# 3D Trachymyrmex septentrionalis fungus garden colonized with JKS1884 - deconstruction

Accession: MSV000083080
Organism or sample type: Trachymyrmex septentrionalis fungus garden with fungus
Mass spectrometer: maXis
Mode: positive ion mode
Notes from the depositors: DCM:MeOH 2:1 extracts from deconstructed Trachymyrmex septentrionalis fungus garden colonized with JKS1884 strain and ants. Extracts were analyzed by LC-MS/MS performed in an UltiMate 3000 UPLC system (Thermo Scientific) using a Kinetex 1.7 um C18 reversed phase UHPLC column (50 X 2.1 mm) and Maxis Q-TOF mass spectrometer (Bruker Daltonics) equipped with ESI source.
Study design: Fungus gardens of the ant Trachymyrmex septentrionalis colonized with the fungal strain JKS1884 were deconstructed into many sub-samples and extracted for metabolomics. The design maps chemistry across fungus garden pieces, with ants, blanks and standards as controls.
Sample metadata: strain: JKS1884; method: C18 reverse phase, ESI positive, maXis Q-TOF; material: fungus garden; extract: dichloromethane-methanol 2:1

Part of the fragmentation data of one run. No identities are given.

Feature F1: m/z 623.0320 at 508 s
• 247.9348 4
• 287.9475 4
• 289.9430 6
• 329.9605 5
• 331.9563 14
• 351.9576 9
• 353.9511 5
• 373.9655 4
• 393.9685 22
• 395.9646 5
• 413.9767 14
• 415.9702 15
• 455.9891 19
• 457.9860 7
• 475.9932 19
• 477.9889 38
• 478.9871 5
• 540.0063 99
• 541.0063 10
• 558.0158 32
• 620.7066 18
• 623.0312 100

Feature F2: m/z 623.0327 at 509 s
• 204.9739 5
• 287.9504 5
• 289.9427 6
• 303.2335 5
• 331.9540 11
• 351.9590 7
• 391.9741 4
• 393.9707 22
• 413.9761 13
• 415.9708 15
• 455.9870 19
• 457.9817 8
• 475.9936 19
• 476.3344 7
• 477.3353 5
• 477.9889 36
• 478.9884 4
• 540.0068 100
• 541.0079 11
• 558.0172 36
• 620.7062 20
• 623.0330 97

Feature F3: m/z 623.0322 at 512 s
• 125.9926 4
• 287.9506 4
• 289.9456 6
• 291.9388 4
• 331.9565 12
• 351.9607 8
• 353.9579 4
• 393.9733 23
• 395.9699 5
• 413.9778 13
• 415.9730 14
• 455.9900 20
• 457.9865 8
• 475.9951 22
• 476.3380 6
• 477.9911 39
• 478.9905 4
• 540.0089 100
• 541.0125 12
• 558.0193 34
• 620.7081 14
• 623.0331 98

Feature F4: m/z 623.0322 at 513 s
• 269.9377 4
• 289.9435 8
• 331.9543 10
• 333.9518 5
• 351.9587 8
• 353.9587 5
• 373.9625 5
• 393.9719 24
• 395.9683 6
• 413.9785 15
• 415.9736 14
• 455.9877 20
• 457.9790 4
• 475.9932 22
• 476.3362 9
• 477.9898 38
• 540.0065 91
• 541.0104 12
• 558.0175 34
• 559.0173 5
• 620.7061 19
• 623.0336 100

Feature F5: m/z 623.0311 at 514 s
• 287.9474 4
• 289.9442 6
• 331.9536 10
• 333.9487 4
• 351.9592 8
• 353.9525 4
• 373.9608 4
• 393.9691 17
• 395.9691 4
• 413.9756 14
• 415.9723 13
• 455.9854 16
• 457.9855 6
• 475.9916 19
• 477.9884 34
• 478.9848 4
• 540.0046 91
• 541.0079 11
• 558.0159 29
• 559.0163 4
• 620.7061 18
• 623.0303 100

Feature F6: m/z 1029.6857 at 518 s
• 303.2280 39
• 335.2169 23
• 433.2576 26
• 557.3514 21
• 627.3854 19
• 629.3680 28
• 643.3735 21
• 669.3937 26
• 755.4758 37
• 757.4866 23
• 781.4832 51
• 783.4850 20
• 795.4982 23
• 813.4850 24
• 851.5733 21
• 853.5132 53
• 854.5083 31
• 923.5879 30
• 941.5986 100
• 942.6071 68
• 943.6089 26
• 1029.6886 94

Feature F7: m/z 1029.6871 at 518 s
• 333.2035 26
• 335.2176 26
• 587.3594 17
• 601.3684 19
• 613.3750 18
• 627.3905 18
• 629.3657 28
• 643.3840 20
• 669.3969 28
• 739.4855 19
• 755.4769 21
• 757.4860 20
• 779.5084 20
• 781.4899 33
• 795.5037 26
• 851.5762 18
• 853.5121 32
• 869.5849 19
• 941.6020 100
• 942.6015 60
• 943.6127 24
• 1029.6884 89

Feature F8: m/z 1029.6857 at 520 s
• 335.2195 26
• 445.2531 16
• 557.3472 16
• 571.3578 20
• 627.3832 18
• 629.3679 31
• 643.3841 16
• 683.4401 16
• 699.4464 18
• 741.4517 24
• 755.4633 16
• 757.4817 20
• 781.4818 25
• 795.4935 16
• 813.4762 27
• 814.4814 20
• 851.5621 21
• 869.5811 15
• 901.5683 32
• 941.5978 64
• 942.6058 37
• 1029.6895 100

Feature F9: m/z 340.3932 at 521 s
• 97.1049 1
• 100.0770 2
• 121.1036 1
• 122.1098 1
• 163.0267 1
• 171.1587 1
• 177.1415 1
• 197.1100 1
• 208.2153 1
• 219.2087 1
• 249.2295 1
• 252.0740 1
• 321.3178 1
• 338.3406 17
• 338.8306 1
• 340.3923 100

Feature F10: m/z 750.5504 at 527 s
• 120.9658 1
• 166.0621 1
• 184.0757 1
• 320.2574 2
• 354.4124 1
• 357.2471 1
• 474.3936 1
• 488.3910 1
• 496.3241 2
• 524.3790 1
• 565.3965 1
• 577.5252 1
• 588.5007 1
• 623.3339 1
• 635.4645 1
• 732.5531 1
• 746.8517 1
• 747.8635 1
• 750.5537 100

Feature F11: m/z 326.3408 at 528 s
• 95.0500 2
• 173.1122 1
• 175.1457 1
• 186.1305 1
• 186.1660 1
• 209.1128 1
• 214.0732 1
• 242.2458 1
• 256.2593 1
• 270.2924 1
• 282.3123 2
• 284.3279 2
• 310.3433 1
• 324.3256 4
• 326.3390 100

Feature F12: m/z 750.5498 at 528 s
• 109.1062 8
• 147.1114 7
• 161.1349 5
• 173.1313 5
• 184.0698 12
• 239.2336 6
• 251.1329 5
• 313.2753 5
• 488.3905 5
• 491.3467 5
• 496.3464 5
• 512.3558 5
• 525.3513 10
• 526.3468 5
• 565.3175 7
• 565.3807 6
• 582.3270 6
• 623.3535 5
• 635.4811 6
• 663.3730 14
• 746.8608 5
• 750.5432 100

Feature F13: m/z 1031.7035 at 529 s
• 265.1413 19
• 335.2204 16
• 405.2231 21
• 559.3513 14
• 573.3636 17
• 587.3631 17
• 589.3583 18
• 617.3659 16
• 629.3683 22
• 643.3922 18
• 699.4484 14
• 713.4705 16
• 717.4498 15
• 784.4950 16
• 867.5443 15
• 871.5993 21
• 941.6387 17
• 943.6226 75
• 944.6188 24
• 945.6153 15
• 1029.6888 15
• 1031.7091 100

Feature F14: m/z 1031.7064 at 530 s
• 305.1399 21
• 335.2166 20
• 557.3454 23
• 573.3535 25
• 587.3615 19
• 589.3349 21
• 615.3494 19
• 629.3657 44
• 643.3854 24
• 645.3600 18
• 653.3680 24
• 717.4373 22
• 741.4678 20
• 742.4598 21
• 783.4986 22
• 813.4680 24
• 871.5835 23
• 901.5577 23
• 943.6136 76
• 944.6136 43
• 1029.7065 30
• 1031.7031 100

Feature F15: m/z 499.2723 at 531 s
• 100.0766 3
• 109.1048 3
• 145.0697 3
• 161.1013 3
• 171.0167 2
• 173.0936 2
• 184.8849 3
• 209.1342 3
• 219.1747 29
• 236.0652 2
• 239.1068 2
• 241.2671 2
• 254.2841 3
• 268.3044 4
• 284.3230 3
• 299.3122 3
• 310.1101 2
• 345.3738 2
• 455.3238 5
• 496.5552 7
• 497.5567 3
• 499.2757 100

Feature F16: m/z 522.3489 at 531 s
• 113.0614 18
• 133.0918 14
• 161.1005 15
• 162.0980 21
• 189.1301 14
• 217.1248 25
• 239.2362 15
• 267.2708 21
• 268.3010 50
• 270.3115 51
• 282.3152 20
• 296.3248 38
• 300.0620 16
• 309.1053 28
• 351.2187 19
• 364.1803 13
• 365.1834 25
• 366.1715 36
• 406.2502 13
• 495.8473 13
• 519.3184 19
• 520.5790 100

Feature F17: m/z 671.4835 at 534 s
• 209.1154 21
• 211.0576 17
• 247.1295 13
• 263.1604 13
• 303.1552 12
• 335.2163 20
• 337.2703 14
• 359.2536 14
• 391.2438 16
• 418.2666 23
• 431.2740 54
• 432.2803 13
• 445.2900 14
• 487.3364 18
• 531.3646 12
• 541.3842 12
• 542.3907 46
• 543.3914 19
• 583.3953 100
• 584.3975 32
• 653.4728 17
• 671.4852 32

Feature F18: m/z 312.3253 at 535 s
• 96.0691 3
• 96.0892 3
• 109.0657 3
• 112.1102 3
• 114.0976 3
• 195.1376 2
• 210.2326 3
• 254.1351 3
• 270.1767 2
• 294.3128 21
• 295.3182 3
• 310.3062 7
• 312.3227 100

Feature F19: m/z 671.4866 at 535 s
• 207.0993 13
• 263.1252 9
• 335.1469 3
• 337.2715 4
• 359.2549 2
• 431.2752 2
• 543.3659 100
• 544.3707 29
• 545.3717 7
• 583.3974 2
• 671.4860 4

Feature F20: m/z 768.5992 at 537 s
• 162.1148 10
• 184.0718 17
• 200.1251 8
• 218.1424 9
• 236.1502 75
• 332.1606 11
• 456.3687 19
• 474.3812 100
• 475.3858 36
• 494.3449 13
• 496.3605 12
• 512.3644 35
• 528.3868 12
• 639.5143 15
• 680.5070 11
• 681.5165 12
• 733.5681 9
• 734.6002 77
• 735.6018 42
• 736.6093 16
• 750.5910 76
• 751.6040 34

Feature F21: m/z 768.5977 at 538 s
• 144.1061 6
• 184.0765 14
• 218.1399 7
• 236.1492 58
• 456.3659 16
• 474.3776 100
• 475.3802 21
• 494.3517 7
• 496.3525 8
• 512.3589 19
• 513.3611 9
• 528.3835 10
• 628.4796 7
• 639.5118 8
• 680.5062 12
• 732.5765 6
• 734.5919 47
• 735.5999 23
• 736.5916 7
• 750.5908 65
• 751.5956 29
• 752.5949 10

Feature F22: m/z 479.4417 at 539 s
• 138.0653 7
• 163.1472 11
• 169.0818 7
• 171.0161 7
• 172.2111 10
• 184.2090 9
• 198.1447 8
• 213.1117 7
• 228.2623 19
• 251.0459 11
• 252.0519 13
• 253.0441 11
• 256.3025 17
• 284.3263 16
• 286.3326 7
• 307.1127 8
• 309.1182 9
• 352.3940 7
• 364.3972 7
• 385.2760 7
• 464.4823 8
• 479.4404 100

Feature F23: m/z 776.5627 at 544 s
• 109.1025 2
• 159.1166 1
• 184.0741 1
• 207.0951 1
• 346.2736 1
• 355.0717 1
• 433.3105 2
• 434.3159 1
• 496.3204 1
• 524.3177 1
• 614.5171 1
• 617.4194 2
• 618.4227 1
• 687.4107 1
• 758.5598 1
• 774.8873 1
• 776.5679 100

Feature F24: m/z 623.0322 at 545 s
• 269.9399 4
• 289.9432 7
• 290.9279 6
• 291.9412 5
• 329.9583 4
• 331.9522 12
• 351.9599 10
• 373.9641 4
• 393.9716 21
• 395.9684 5
• 413.9793 13
• 415.9730 13
• 455.9899 18
• 457.9840 6
• 475.9962 20
• 477.9902 37
• 478.9812 6
• 540.0074 98
• 541.0096 11
• 558.0188 35
• 620.7097 25
• 623.0327 100

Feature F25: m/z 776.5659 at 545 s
• 142.9523 5
• 146.9830 5
• 163.1485 5
• 184.0767 24
• 207.0992 6
• 229.1919 6
• 299.0578 6
• 346.2717 7
• 367.2115 6
• 374.0888 7
• 433.3077 10
• 434.2961 6
• 463.2310 8
• 463.2821 23
• 464.2895 5
• 575.3663 8
• 617.4375 14
• 687.4188 9
• 689.4657 5
• 706.6511 9
• 774.8886 8
• 776.5634 100

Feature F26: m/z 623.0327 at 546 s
• 289.9416 6
• 290.9267 5
• 329.9578 6
• 331.9557 15
• 333.9514 5
• 351.9641 7
• 353.9571 4
• 373.9658 6
• 393.9707 20
• 411.9789 5
• 413.9796 15
• 415.9715 15
• 455.9865 18
• 457.9825 8
• 475.9959 19
• 477.9886 35
• 478.9863 5
• 540.0058 100
• 541.0103 12
• 558.0175 29
• 620.7070 32
• 623.0334 86

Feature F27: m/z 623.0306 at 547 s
• 245.9390 4
• 287.9453 6
• 289.9404 7
• 291.9390 4
• 331.9523 10
• 333.9461 5
• 351.9568 6
• 353.9535 5
• 393.9686 21
• 413.9757 11
• 415.9702 15
• 455.9871 20
• 457.9858 5
• 475.9935 21
• 477.9888 41
• 478.9790 4
• 540.0044 100
• 541.0071 9
• 558.0150 30
• 559.0158 4
• 620.7055 35
• 623.0305 99

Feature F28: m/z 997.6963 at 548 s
• 317.2090 28
• 335.2171 43
• 579.3683 24
• 597.3770 46
• 627.3839 21
• 669.3976 40
• 709.4307 24
• 725.4906 22
• 739.4794 33
• 757.4811 32
• 769.4884 21
• 779.5110 41
• 780.5151 21
• 797.5197 41
• 803.5130 26
• 821.5214 82
• 822.5200 40
• 891.6013 42
• 892.5999 35
• 909.6095 100
• 910.6186 66
• 997.7001 45

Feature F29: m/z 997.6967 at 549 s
• 181.0481 24
• 317.2082 35
• 335.2171 52
• 391.2411 23
• 489.2834 23
• 493.2741 33
• 557.3461 29
• 597.3757 28
• 615.3839 24
• 645.3965 27
• 669.4078 25
• 693.3963 24
• 739.4821 34
• 757.4835 26
• 763.4752 36
• 781.4806 66
• 782.4879 35
• 797.5224 24
• 821.5247 51
• 909.6087 100
• 910.6078 57
• 997.6961 69

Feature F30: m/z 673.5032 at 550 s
• 209.1126 14
• 211.0562 12
• 223.1302 9
• 247.1311 10
• 303.1531 11
• 335.1818 8
• 335.2148 16
• 339.2894 13
• 361.2672 9
• 391.2415 10
• 420.2837 12
• 433.2900 39
• 489.3527 9
• 543.3646 12
• 544.4086 31
• 545.4062 14
• 585.4097 100
• 586.4101 29
• 587.4210 9
• 655.4874 17
• 656.4937 8
• 673.4977 24

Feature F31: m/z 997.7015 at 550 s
• 335.2186 24
• 445.2563 22
• 557.3461 32
• 629.3687 52
• 641.3668 22
• 669.3958 77
• 670.3948 24
• 685.4620 26
• 693.3961 22
• 739.4802 29
• 740.4847 21
• 757.4875 40
• 763.4821 36
• 781.4890 100
• 782.4945 48
• 851.5696 28
• 852.5643 22
• 869.5801 42
• 870.5843 28
• 909.6047 82
• 910.6146 29
• 997.6967 63

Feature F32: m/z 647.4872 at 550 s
• 198.0489 5
• 207.1012 12
• 209.1155 5
• 211.0564 6
• 225.0710 4
• 263.1268 10
• 303.1563 5
• 313.2725 7
• 335.1508 5
• 335.2208 4
• 335.2619 4
• 391.2456 6
• 408.2805 3
• 449.3162 4
• 463.3419 4
• 518.4065 4
• 519.3669 100
• 520.3709 21
• 521.3720 6
• 559.3957 17
• 560.3967 3
• 629.4797 4

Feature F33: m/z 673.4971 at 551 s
• 139.0369 27
• 153.0501 19
• 209.1117 36
• 211.0598 32
• 247.1341 22
• 305.2420 19
• 322.1792 20
• 335.1835 30
• 335.2197 26
• 339.2887 40
• 361.2731 20
• 420.2797 23
• 433.2905 79
• 434.2997 21
• 447.3090 27
• 533.3881 25
• 543.3849 30
• 544.4101 63
• 545.3849 88
• 575.4988 21
• 585.4101 100
• 586.4083 29

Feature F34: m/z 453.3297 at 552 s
• 187.0380 28
• 188.0397 3
• 282.3217 6
• 300.3271 100
• 301.3307 14
• 338.3762 3
• 453.3361 2

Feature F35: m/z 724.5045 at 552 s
• 206.1881 31
• 493.2473 31
• 495.2650 33
• 511.2549 32
• 512.2651 11
• 549.3105 89
• 550.3200 33
• 551.3213 22
• 567.3229 69
• 568.3198 29
• 605.3746 100
• 606.3805 50
• 607.3859 20
• 608.3918 10
• 623.3843 67
• 624.3876 22
• 661.4340 92
• 662.4368 37
• 663.4337 10
• 679.4540 62
• 680.4471 37
• 681.4588 10

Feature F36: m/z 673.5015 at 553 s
• 121.1005 3
• 207.0982 21
• 208.0989 3
• 209.1123 3
• 211.0577 3
• 223.1301 2
• 263.1214 8
• 335.1474 4
• 339.2869 10
• 340.2928 2
• 361.2628 2
• 391.2050 3
• 391.2434 2
• 433.2850 4
• 533.3683 3
• 545.3788 100
• 546.3815 40
• 547.3808 7
• 575.5010 5
• 577.5061 2
• 585.4061 3
• 673.5078 3

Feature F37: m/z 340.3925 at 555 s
• 96.0797 2
• 124.1015 3
• 142.9966 2
• 161.1351 2
• 184.1732 3
• 206.0056 3
• 210.2229 2
• 213.1062 2
• 213.1278 3
• 273.1234 2
• 298.2687 3
• 322.3391 3
• 323.1167 3
• 323.3492 2
• 338.3435 34
• 340.3966 100

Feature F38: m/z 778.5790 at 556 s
• 184.0739 2
• 433.3089 2
• 434.3194 1
• 496.3327 1
• 577.4160 1
• 598.5208 1
• 603.5396 1
• 689.4280 1
• 706.6316 1
• 707.6309 1
• 744.5129 1
• 778.5792 100

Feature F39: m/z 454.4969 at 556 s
• 282.3128 8
• 283.3169 3
• 300.3212 100
• 301.3228 16
• 302.3218 3
• 338.3727 4
• 400.4108 2
• 452.5076 17

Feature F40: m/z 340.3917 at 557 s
• 107.0865 61
• 112.1083 36
• 122.1068 29
• 138.1355 27
• 209.1794 26
• 224.1932 30
• 270.2956 29
• 271.1819 31
• 284.2842 26
• 294.3029 33
• 299.2971 27
• 322.3169 27
• 322.3612 50
• 323.3925 33
• 324.1112 26
• 338.2674 36
• 338.3324 100
• 338.3736 59

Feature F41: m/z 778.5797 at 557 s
• 184.0728 31
• 207.9935 9
• 215.1017 10
• 221.1832 9
• 247.1275 11
• 335.2145 18
• 337.2668 9
• 433.3057 74
• 434.3123 42
• 449.3263 10
• 450.3028 9
• 465.2943 12
• 466.3043 10
• 604.5535 9
• 615.4278 16
• 616.4542 10
• 617.4099 44
• 618.4265 12
• 631.4383 9
• 706.6352 10
• 707.6272 12
• 778.5778 100

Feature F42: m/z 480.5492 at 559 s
• 119.0559 1
• 124.0808 1
• 128.0777 1
• 135.1206 2
• 156.0568 1
• 166.1251 1
• 199.9597 1
• 228.2735 1
• 244.2610 4
• 254.2802 1
• 256.2985 6
• 281.0462 1
• 284.3305 1
• 310.3432 2
• 328.3528 2
• 335.3268 1
• 352.3876 2
• 354.3900 1
• 432.3722 1
• 455.2309 1
• 478.5323 3
• 480.5469 100

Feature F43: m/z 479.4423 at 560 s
• 105.0704 4
• 120.0815 5
• 121.1028 4
• 153.1181 4
• 189.0883 5
• 226.2509 3
• 228.2689 3
• 228.2876 3
• 242.2801 5
• 253.0384 3
• 256.2975 11
• 260.1909 3
• 284.2996 5
• 284.3328 5
• 299.0558 4
• 313.3551 3
• 326.3761 3
• 340.3957 4
• 357.3919 6
• 394.4280 5
• 433.4513 3
• 479.4405 100

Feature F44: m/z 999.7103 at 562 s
• 335.2193 36
• 445.2577 38
• 557.3403 38
• 629.3677 54
• 630.3765 42
• 669.4016 53
• 685.4636 36
• 699.4465 33
• 739.4855 42
• 757.4837 52
• 763.4777 32
• 781.4852 78
• 782.4925 61
• 783.4866 30
• 823.5284 29
• 851.5695 31
• 869.5776 47
• 893.6067 30
• 911.6166 100
• 912.6334 76
• 913.6265 27
• 999.7120 65

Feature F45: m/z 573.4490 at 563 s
• 111.0839 4
• 138.1069 4
• 151.1078 4
• 179.1673 5
• 195.1009 5
• 201.1404 4
• 231.1376 3
• 239.2336 4
• 281.3191 3
• 301.2866 4
• 313.3401 3
• 317.1606 4
• 317.2075 63
• 318.2145 18
• 319.2178 3
• 321.2446 3
• 327.1613 4
• 428.3220 6
• 474.3504 3
• 545.5684 3
• 571.4915 5
• 573.4480 100

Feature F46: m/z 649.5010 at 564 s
• 138.0293 16
• 139.0366 53
• 151.0336 15
• 153.0503 28
• 198.0494 46
• 211.0567 100
• 223.1281 91
• 224.1311 18
• 267.1273 15
• 313.2794 18
• 335.2542 41
• 365.2311 15
• 407.2741 72
• 477.3541 18
• 507.3627 31
• 519.3636 86
• 520.3790 30
• 535.2885 25
• 536.2866 22
• 591.3689 16
• 647.4284 26
• 649.4929 27

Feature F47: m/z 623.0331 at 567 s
• 289.9414 5
• 290.9276 5
• 300.3245 12
• 329.9609 7
• 331.9533 12
• 349.9670 5
• 351.9626 10
• 352.9426 5
• 373.9596 5
• 393.9764 29
• 413.9750 21
• 415.9718 17
• 455.9927 16
• 457.9854 7
• 475.9945 27
• 477.9929 43
• 478.9913 6
• 540.0091 100
• 541.0136 15
• 558.0192 30
• 620.7055 65
• 623.0322 91

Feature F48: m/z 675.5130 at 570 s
• 107.0824 10
• 155.0086 11
• 163.1538 9
• 198.0598 8
• 207.1033 15
• 239.2348 9
• 263.1253 17
• 263.2399 11
• 281.1364 10
• 313.2836 11
• 335.2374 11
• 420.2878 13
• 435.3170 16
• 545.3799 100
• 546.3979 21
• 547.4108 18
• 575.4319 8
• 575.4954 28
• 576.5190 18
• 577.5214 17
• 587.4269 17
• 673.4839 11

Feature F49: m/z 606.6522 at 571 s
• 109.1015 2
• 267.2610 3
• 279.2305 2
• 282.3227 2
• 296.2862 2
• 296.3365 4
• 323.1916 5
• 323.3489 2
• 325.2245 3
• 326.2104 3
• 326.3852 2
• 338.3748 2
• 340.3927 2
• 352.3872 5
• 504.4124 2
• 590.6489 4
• 603.4958 2
• 604.4845 4
• 604.5264 2
• 604.5894 2
• 604.6383 3
• 606.6491 100

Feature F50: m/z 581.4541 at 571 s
• 110.1055 9
• 267.2667 7
• 282.2791 9
• 282.3158 8
• 295.3042 9
• 297.2984 6
• 297.3346 12
• 300.3216 17
• 301.2138 23
• 301.3420 10
• 302.2265 7
• 303.2192 7
• 323.3282 10
• 324.3651 7
• 326.3022 6
• 384.4220 8
• 521.5876 6
• 562.6354 7
• 578.5204 9
• 578.6253 100
• 579.5180 10
• 579.6320 64

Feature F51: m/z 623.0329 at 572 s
• 125.9928 6
• 289.9428 6
• 291.9362 7
• 292.9250 5
• 300.3303 15
• 309.9522 5
• 331.9502 12
• 351.9581 10
• 353.9573 8
• 373.9666 5
• 393.9716 24
• 413.9755 21
• 415.9699 18
• 455.9862 19
• 475.9917 24
• 477.9870 50
• 478.9878 9
• 540.0056 100
• 541.0062 8
• 558.0182 28
• 620.7055 71
• 623.0355 86

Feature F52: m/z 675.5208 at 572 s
• 153.0571 20
• 155.0147 20
• 198.0470 32
• 209.1172 22
• 211.0591 21
• 223.1346 29
• 253.1095 17
• 303.1623 16
• 335.2264 22
• 341.3104 25
• 363.2924 29
• 435.3129 30
• 436.3085 17
• 491.3717 19
• 545.4023 29
• 546.4282 34
• 547.4350 17
• 575.5003 26
• 587.4351 100
• 588.4208 31
• 589.4333 17
• 675.5269 26

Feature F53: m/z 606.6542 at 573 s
• 251.0451 2
• 267.2686 3
• 282.2845 3
• 296.3277 9
• 310.3096 4
• 323.3306 5
• 324.3702 3
• 325.2116 3
• 338.3756 4
• 352.3859 6
• 353.3690 3
• 383.1328 3
• 439.2102 17
• 495.2603 18
• 496.2696 3
• 551.3318 3
• 552.3264 3
• 590.6471 3
• 603.4822 4
• 604.5106 6
• 604.6476 4
• 606.6562 100

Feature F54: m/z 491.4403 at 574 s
• 99.0802 2
• 131.0756 1
• 213.1626 2
• 242.2789 3
• 243.2943 1
• 257.0699 1
• 284.3273 2
• 327.0815 1
• 334.8087 2
• 338.3727 1
• 356.3768 1
• 357.8181 1
• 489.1615 1
• 489.4311 13
• 491.4464 100

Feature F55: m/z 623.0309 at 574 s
• 289.9415 8
• 290.9206 11
• 300.3252 13
• 311.9481 5
• 331.9550 12
• 353.9630 6
• 393.9723 11
• 411.9824 5
• 413.9767 10
• 415.9684 13
• 416.9639 5
• 455.9869 14
• 457.9838 7
• 475.9909 16
• 477.9879 39
• 478.9893 7
• 540.0079 100
• 540.9849 5
• 541.0185 9
• 558.0180 33
• 620.7095 68
• 623.0338 88

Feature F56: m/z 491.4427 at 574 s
• 97.1048 2
• 111.0861 1
• 121.1009 1
• 123.0822 2
• 177.1308 2
• 222.1084 1
• 242.2716 1
• 270.3213 2
• 282.3000 1
• 289.7858 1
• 309.8343 1
• 324.8389 1
• 326.3930 2
• 363.7936 1
• 375.8248 1
• 392.3443 1
• 444.7903 1
• 447.4670 2
• 489.4297 22
• 491.4362 100

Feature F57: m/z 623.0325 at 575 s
• 186.9716 6
• 247.9319 8
• 274.9292 5
• 289.9429 11
• 300.3337 12
• 309.9572 7
• 331.9624 12
• 351.9594 15
• 352.9382 6
• 393.9720 28
• 413.9753 20
• 414.9690 6
• 415.9761 13
• 455.9922 24
• 457.9918 9
• 475.9916 19
• 477.9950 40
• 540.0190 100
• 541.0154 15
• 558.0232 39
• 559.0461 9
• 620.7211 78

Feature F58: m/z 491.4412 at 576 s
• 110.0896 1
• 135.1103 1
• 168.1376 1
• 228.2614 1
• 242.2870 1
• 243.2771 1
• 255.2062 1
• 270.3295 1
• 326.3826 1
• 326.8212 1
• 342.8306 1
• 363.7935 2
• 365.1680 1
• 444.8019 1
• 489.4296 13
• 491.4416 100

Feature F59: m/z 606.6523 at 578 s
• 135.1196 2
• 239.2367 2
• 251.2512 2
• 269.1220 2
• 282.3155 2
• 284.3333 4
• 296.3345 7
• 297.3386 4
• 313.2730 3
• 323.3269 3
• 326.3741 2
• 328.3597 5
• 332.2924 2
• 335.3626 2
• 352.3927 5
• 353.4003 3
• 356.3878 3
• 590.6569 3
• 590.6975 3
• 604.5578 3
• 604.6300 3
• 606.6543 100

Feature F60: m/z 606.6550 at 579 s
• 165.1641 2
• 177.1251 3
• 199.1059 2
• 221.1871 3
• 263.1225 2
• 267.2638 5
• 270.3188 3
• 281.2859 2
• 282.2513 2
• 296.3232 3
• 319.2271 2
• 323.3350 6
• 326.3340 2
• 328.3670 3
• 337.0445 2
• 352.3875 5
• 353.3940 3
• 477.3140 2
• 530.3535 2
• 590.6544 4
• 604.6320 5
• 606.6509 100
